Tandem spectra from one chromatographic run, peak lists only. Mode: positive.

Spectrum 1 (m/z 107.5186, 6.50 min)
105.0169 8
102.0262 8
99.0132 12
96.0117 46
95.0131 89
93.0217 100
92.9087 7
92.0200 9
90.9462 8
90.9049 10
88.9329 4
87.0053 78
86.0075 90
84.0155 8
82.9979 9
81.0113 10
80.9423 5
77.9986 15
77.0015 23

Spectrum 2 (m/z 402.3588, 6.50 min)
402.3586 77
400.3810 20
387.0172 10
385.9813 9
377.0030 17
374.8927 9
372.7674 9
367.9988 15
366.9917 13
356.9965 11
346.9946 30
341.9651 9
299.0180 11
289.9764 9
284.2684 32
283.2652 100
263.0102 11
223.0383 14
164.9839 36
151.9827 23
133.9704 23
115.9621 50

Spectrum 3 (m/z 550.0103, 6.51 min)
537.0028 8
527.4913 23
526.9927 100
526.5007 7
470.9936 10
339.0283 8
296.8706 7
203.0112 8
182.0599 13
179.0023 8
177.1170 7
151.9826 8
146.0936 7
133.9710 27
133.0862 37
129.0632 7
124.0817 21
115.9603 48
113.9632 9
102.0675 12
89.0608 18
80.0566 20

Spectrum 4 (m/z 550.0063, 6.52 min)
547.3806 8
536.9953 8
527.9941 14
527.4954 30
526.9887 100
526.0052 10
496.4654 11
470.9867 7
248.9174 10
212.9105 10
209.8311 9
177.1179 10
175.9870 10
155.0999 12
146.0932 17
133.9706 38
133.0885 31
124.0828 7
115.9619 53
102.0674 11
89.0623 33
80.0569 11

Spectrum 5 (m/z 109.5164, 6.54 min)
105.0155 6
99.0146 9
96.0106 52
95.0136 5
87.0055 100
86.0073 6
82.9977 4
78.0002 21

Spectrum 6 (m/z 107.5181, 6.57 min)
104.0166 10
102.0261 13
100.9688 7
99.0975 5
99.0139 9
97.9509 8
96.0110 89
95.0632 5
95.0138 38
93.0222 100
88.9529 7
88.9336 8
88.9127 7
87.9712 8
87.0054 59
86.9795 12
86.0075 46
84.0149 20
82.9978 14
77.9983 11
77.0011 8

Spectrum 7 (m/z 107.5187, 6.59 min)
105.9757 14
105.0290 13
105.0179 10
99.0145 11
98.0122 11
96.0102 75
95.0116 64
94.0759 3
93.0212 88
89.9432 23
89.0639 7
88.9762 10
88.9326 25
87.0056 100
86.0077 69
85.0638 8
84.0154 71
82.9819 11
81.9997 12
81.0715 8
80.9411 10
77.0047 21

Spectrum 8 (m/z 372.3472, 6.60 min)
372.3442 71
363.6581 11
355.2226 12
352.8868 11
283.2628 100
267.9822 10
265.9072 11
254.8873 14
243.0693 17
239.0352 11
236.8840 13
227.0276 15
193.9908 13
185.0489 11
165.9671 11
164.9883 10
147.0644 49
146.9744 25
135.1170 13
129.0565 69
115.9616 11
101.0628 17

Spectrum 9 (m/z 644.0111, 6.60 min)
644.0142 63
403.8500 22
322.8524 23
273.0754 20
249.0467 39
235.8155 25
221.1336 27
205.0205 23
190.8801 22
182.0604 30
177.1103 30
168.1089 25
155.1013 23
146.0937 21
134.0882 23
133.0887 29
124.0812 64
115.9638 31
102.0700 100
89.0622 20
87.0443 44
80.0556 75

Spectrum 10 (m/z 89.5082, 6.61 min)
87.0055 100
86.0084 5
78.0001 14

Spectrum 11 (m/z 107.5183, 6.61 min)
102.0288 10
99.0141 8
98.9540 5
96.0125 24
95.0128 11
93.0214 100
92.9301 8
90.9037 16
88.9530 10
87.9468 13
87.0058 41
86.0079 92
84.0153 17
83.9983 11
77.9995 16
77.0024 14
75.0112 14

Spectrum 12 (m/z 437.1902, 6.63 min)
433.1890 9
432.1861 19
415.1741 21
414.1738 100
397.1652 9
391.1546 6
355.1233 6
347.1734 6
341.1304 6
325.1252 7
323.6635 6
309.1171 6
307.1131 40
306.1047 7
304.0890 6
266.0773 10
247.1505 7
243.0236 7
242.0742 8
212.1476 6
211.1540 8
164.9860 8

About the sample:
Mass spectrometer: maXis 4G
Study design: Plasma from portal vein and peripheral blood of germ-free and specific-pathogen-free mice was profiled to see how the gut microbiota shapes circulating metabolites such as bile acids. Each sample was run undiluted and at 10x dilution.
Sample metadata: run type: blank
Data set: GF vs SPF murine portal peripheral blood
